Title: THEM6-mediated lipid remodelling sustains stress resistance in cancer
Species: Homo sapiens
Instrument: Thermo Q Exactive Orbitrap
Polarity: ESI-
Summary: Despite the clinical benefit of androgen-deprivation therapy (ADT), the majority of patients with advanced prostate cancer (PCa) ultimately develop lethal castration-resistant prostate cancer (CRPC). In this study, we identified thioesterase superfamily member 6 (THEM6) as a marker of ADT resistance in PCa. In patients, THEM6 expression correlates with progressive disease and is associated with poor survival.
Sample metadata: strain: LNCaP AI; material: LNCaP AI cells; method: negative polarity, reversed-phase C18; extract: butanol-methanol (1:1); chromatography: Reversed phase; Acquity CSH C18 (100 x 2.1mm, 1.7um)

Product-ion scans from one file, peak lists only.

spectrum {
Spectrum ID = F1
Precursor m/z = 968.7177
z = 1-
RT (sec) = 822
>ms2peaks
m/z 478.828; y 100
m/z 576.809; y 94
m/z 194.947; y 72
m/z 442.806; y 70
m/z 874.243; y 62
m/z 182.938; y 58
m/z 746.672; y 58
m/z 144.097; y 58
m/z 86.104; y 55
m/z 438.271; y 55
m/z 396.802; y 54
m/z 72.078; y 46
m/z 116.861; y 45
}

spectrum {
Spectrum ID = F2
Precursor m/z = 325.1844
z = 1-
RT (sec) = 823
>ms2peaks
m/z 325.185; y 100
m/z 183.013; y 1
m/z 173.803; y 1
m/z 192.009; y 1
}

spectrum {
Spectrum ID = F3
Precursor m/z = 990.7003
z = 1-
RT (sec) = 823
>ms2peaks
m/z 598.784; y 100
m/z 932.586; y 63
m/z 544.758; y 58
m/z 768.548; y 58
m/z 437.831; y 56
}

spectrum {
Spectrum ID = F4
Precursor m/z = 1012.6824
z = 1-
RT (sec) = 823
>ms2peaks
m/z 983.148; y 100
m/z 528.951; y 93
m/z 183.909; y 88
m/z 93.045; y 86
m/z 103.020; y 80
}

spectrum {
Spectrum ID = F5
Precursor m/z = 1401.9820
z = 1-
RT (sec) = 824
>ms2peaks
m/z 255.233; y 100
m/z 281.248; y 98
m/z 1401.978; y 95
m/z 152.995; y 94
m/z 253.217; y 53
m/z 671.467; y 41
m/z 391.226; y 38
m/z 673.483; y 36
m/z 417.243; y 23
m/z 573.596; y 12
m/z 194.949; y 11
m/z 409.236; y 11
m/z 338.798; y 10
m/z 168.114; y 10
}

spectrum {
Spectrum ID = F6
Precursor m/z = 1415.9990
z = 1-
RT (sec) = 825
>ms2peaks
m/z 1416.004; y 100
m/z 281.249; y 96
m/z 152.996; y 64
m/z 267.233; y 55
m/z 255.233; y 47
m/z 417.243; y 14
m/z 838.869; y 11
m/z 542.841; y 10
m/z 384.378; y 8
}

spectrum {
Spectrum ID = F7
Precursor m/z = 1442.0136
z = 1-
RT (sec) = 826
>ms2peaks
m/z 281.249; y 100
m/z 1442.004; y 57
m/z 152.996; y 41
m/z 267.232; y 13
m/z 417.242; y 13
m/z 685.479; y 12
m/z 699.498; y 8
m/z 895.996; y 8
m/z 253.217; y 8
m/z 421.235; y 7
m/z 656.248; y 7
m/z 538.436; y 6
m/z 481.050; y 6
m/z 364.753; y 6
}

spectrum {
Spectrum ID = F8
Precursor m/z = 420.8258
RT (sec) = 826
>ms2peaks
m/z 80.965; y 100
m/z 184.187; y 30
m/z 404.785; y 28
m/z 354.071; y 27
m/z 370.719; y 25
m/z 53.032; y 23
}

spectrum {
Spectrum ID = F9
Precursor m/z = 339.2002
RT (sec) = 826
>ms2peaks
m/z 339.200; y 100
m/z 96.970; y 3
m/z 302.869; y 3
m/z 257.135; y 2
m/z 85.038; y 2
m/z 63.088; y 2
m/z 51.039; y 2
m/z 87.894; y 2
}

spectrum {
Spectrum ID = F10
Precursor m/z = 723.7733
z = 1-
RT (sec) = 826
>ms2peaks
m/z 96.970; y 100
m/z 176.937; y 36
m/z 194.946; y 34
m/z 78.959; y 23
m/z 644.617; y 21
m/z 256.113; y 19
m/z 508.188; y 18
m/z 352.759; y 16
m/z 99.971; y 16
}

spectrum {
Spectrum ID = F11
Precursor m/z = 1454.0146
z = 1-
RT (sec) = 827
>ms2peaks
m/z 281.249; y 100
m/z 1454.012; y 57
m/z 152.996; y 40
m/z 417.243; y 30
m/z 1125.220; y 11
m/z 699.497; y 10
m/z 279.233; y 10
m/z 1405.871; y 10
m/z 1363.845; y 9
m/z 980.774; y 9
m/z 697.492; y 9
m/z 194.948; y 9
m/z 477.792; y 8
m/z 478.664; y 8
}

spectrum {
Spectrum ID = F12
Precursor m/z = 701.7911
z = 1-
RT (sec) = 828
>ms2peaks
m/z 96.970; y 100
m/z 194.947; y 84
m/z 176.936; y 60
m/z 674.996; y 16
m/z 656.352; y 15
m/z 491.990; y 15
m/z 592.766; y 13
m/z 274.180; y 13
m/z 656.731; y 13
m/z 237.030; y 12
m/z 146.030; y 12
m/z 78.959; y 11
m/z 60.065; y 11
}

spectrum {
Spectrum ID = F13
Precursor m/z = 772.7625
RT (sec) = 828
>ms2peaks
m/z 442.808; y 100
m/z 460.819; y 71
m/z 478.828; y 66
m/z 96.970; y 43
m/z 424.797; y 37
m/z 194.946; y 34
m/z 176.936; y 20
m/z 522.771; y 18
m/z 558.794; y 16
m/z 540.787; y 16
m/z 340.859; y 14
m/z 576.801; y 11
m/z 94.005; y 9
m/z 228.021; y 9
}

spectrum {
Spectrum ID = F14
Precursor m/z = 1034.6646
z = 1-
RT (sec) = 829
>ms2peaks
m/z 609.537; y 100
m/z 491.193; y 85
m/z 278.194; y 78
m/z 254.086; y 78
m/z 536.652; y 74
m/z 111.137; y 72
m/z 194.948; y 72
}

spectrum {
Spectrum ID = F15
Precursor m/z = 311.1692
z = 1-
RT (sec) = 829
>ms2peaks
m/z 311.169; y 100
m/z 183.013; y 2
m/z 149.097; y 1
m/z 303.019; y 1
}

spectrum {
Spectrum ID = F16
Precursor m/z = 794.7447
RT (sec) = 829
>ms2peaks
m/z 96.970; y 100
m/z 562.766; y 63
m/z 526.747; y 60
m/z 598.785; y 50
m/z 544.756; y 27
m/z 216.928; y 23
m/z 198.918; y 21
m/z 580.781; y 21
m/z 413.333; y 17
m/z 235.741; y 15
m/z 176.937; y 14
m/z 67.913; y 12
}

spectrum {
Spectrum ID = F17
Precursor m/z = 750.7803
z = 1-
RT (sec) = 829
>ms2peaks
m/z 456.846; y 100
m/z 420.824; y 59
m/z 96.970; y 51
m/z 194.947; y 46
m/z 438.835; y 36
m/z 318.877; y 28
m/z 216.929; y 25
m/z 402.812; y 21
m/z 176.936; y 13
m/z 336.889; y 8
m/z 718.741; y 6
m/z 718.618; y 6
m/z 78.959; y 6
m/z 368.408; y 6
}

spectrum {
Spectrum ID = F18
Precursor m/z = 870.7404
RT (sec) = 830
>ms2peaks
m/z 576.806; y 100
m/z 460.817; y 80
m/z 478.828; y 71
m/z 96.970; y 71
m/z 442.805; y 65
m/z 194.946; y 40
m/z 176.936; y 29
m/z 522.775; y 24
m/z 604.186; y 20
m/z 438.374; y 19
m/z 243.058; y 17
}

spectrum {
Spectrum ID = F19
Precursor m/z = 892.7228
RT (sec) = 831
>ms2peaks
m/z 598.787; y 100
m/z 544.757; y 73
m/z 526.745; y 33
m/z 96.970; y 27
m/z 580.781; y 25
m/z 216.929; y 23
m/z 467.200; y 20
m/z 464.789; y 18
m/z 653.088; y 17
m/z 465.426; y 17
m/z 585.636; y 17
m/z 396.404; y 17
m/z 256.819; y 16
m/z 87.891; y 16
}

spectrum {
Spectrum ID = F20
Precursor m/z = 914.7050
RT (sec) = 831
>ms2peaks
m/z 620.768; y 100
m/z 566.737; y 99
m/z 602.759; y 44
m/z 96.970; y 42
m/z 584.744; y 34
m/z 216.928; y 28
m/z 628.699; y 28
m/z 253.164; y 27
m/z 541.033; y 27
m/z 799.100; y 26
m/z 317.768; y 25
m/z 266.882; y 24
m/z 91.010; y 23
m/z 251.861; y 23
}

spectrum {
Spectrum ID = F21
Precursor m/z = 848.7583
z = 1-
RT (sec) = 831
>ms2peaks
m/z 456.847; y 100
m/z 194.947; y 74
m/z 96.969; y 37
m/z 176.936; y 27
m/z 818.776; y 22
m/z 104.083; y 17
m/z 445.794; y 17
m/z 123.988; y 15
m/z 320.673; y 15
}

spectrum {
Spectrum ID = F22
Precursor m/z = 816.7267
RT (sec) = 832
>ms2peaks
m/z 96.970; y 100
m/z 566.736; y 79
m/z 584.748; y 71
m/z 602.760; y 68
m/z 143.889; y 59
m/z 378.748; y 57
m/z 120.961; y 54
m/z 81.071; y 54
}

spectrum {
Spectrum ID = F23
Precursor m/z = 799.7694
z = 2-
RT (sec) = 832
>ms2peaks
m/z 194.947; y 100
m/z 816.725; y 65
m/z 718.745; y 56
m/z 176.936; y 24
m/z 696.761; y 17
m/z 1243.655; y 16
m/z 620.776; y 16
m/z 1422.832; y 15
m/z 767.357; y 14
m/z 941.605; y 14
m/z 216.928; y 13
m/z 481.047; y 13
m/z 1128.253; y 13
m/z 414.910; y 12
}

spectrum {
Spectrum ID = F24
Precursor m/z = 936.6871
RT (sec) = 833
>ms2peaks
m/z 537.173; y 100
m/z 650.681; y 82
m/z 865.098; y 74
m/z 120.054; y 70
m/z 93.101; y 70
m/z 96.970; y 69
m/z 497.662; y 69
m/z 68.036; y 62
m/z 144.106; y 59
m/z 100.005; y 55
m/z 173.044; y 53
}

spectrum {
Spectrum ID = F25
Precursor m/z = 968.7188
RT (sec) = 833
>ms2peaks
m/z 576.805; y 100
m/z 442.807; y 33
m/z 194.947; y 25
m/z 478.824; y 23
m/z 96.969; y 21
m/z 892.805; y 19
m/z 308.722; y 16
m/z 328.273; y 15
m/z 91.087; y 15
}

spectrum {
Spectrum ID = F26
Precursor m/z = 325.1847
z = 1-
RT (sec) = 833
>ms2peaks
m/z 325.185; y 100
m/z 183.012; y 3
}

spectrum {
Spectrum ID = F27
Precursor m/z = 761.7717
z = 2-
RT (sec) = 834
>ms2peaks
m/z 194.946; y 100
m/z 176.936; y 40
m/z 740.719; y 34
m/z 109.065; y 29
m/z 115.527; y 28
m/z 288.662; y 27
m/z 541.403; y 25
m/z 737.492; y 25
m/z 141.996; y 24
m/z 302.671; y 24
m/z 270.695; y 24
m/z 110.129; y 22
}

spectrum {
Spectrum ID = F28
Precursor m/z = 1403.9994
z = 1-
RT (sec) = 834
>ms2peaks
m/z 255.233; y 100
m/z 281.249; y 51
m/z 1403.996; y 50
m/z 673.483; y 43
m/z 152.996; y 39
m/z 391.226; y 29
m/z 409.236; y 13
m/z 417.241; y 7
m/z 809.482; y 6
m/z 729.510; y 3
m/z 96.969; y 3
m/z 435.253; y 1
m/z 256.237; y 1
}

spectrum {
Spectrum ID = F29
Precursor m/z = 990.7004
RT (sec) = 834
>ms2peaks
m/z 418.784; y 100
m/z 598.786; y 97
m/z 361.371; y 89
m/z 158.033; y 81
m/z 210.838; y 71
m/z 74.084; y 62
}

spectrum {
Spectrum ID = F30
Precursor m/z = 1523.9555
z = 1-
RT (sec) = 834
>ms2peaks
m/z 1425.980; y 100
m/z 255.233; y 37
m/z 831.462; y 31
m/z 281.249; y 27
m/z 391.228; y 15
m/z 1322.235; y 3
m/z 152.996; y 3
m/z 417.242; y 3
m/z 391.870; y 3
m/z 447.818; y 2
m/z 536.606; y 2
m/z 254.944; y 2
m/z 875.125; y 2
m/z 345.049; y 2
}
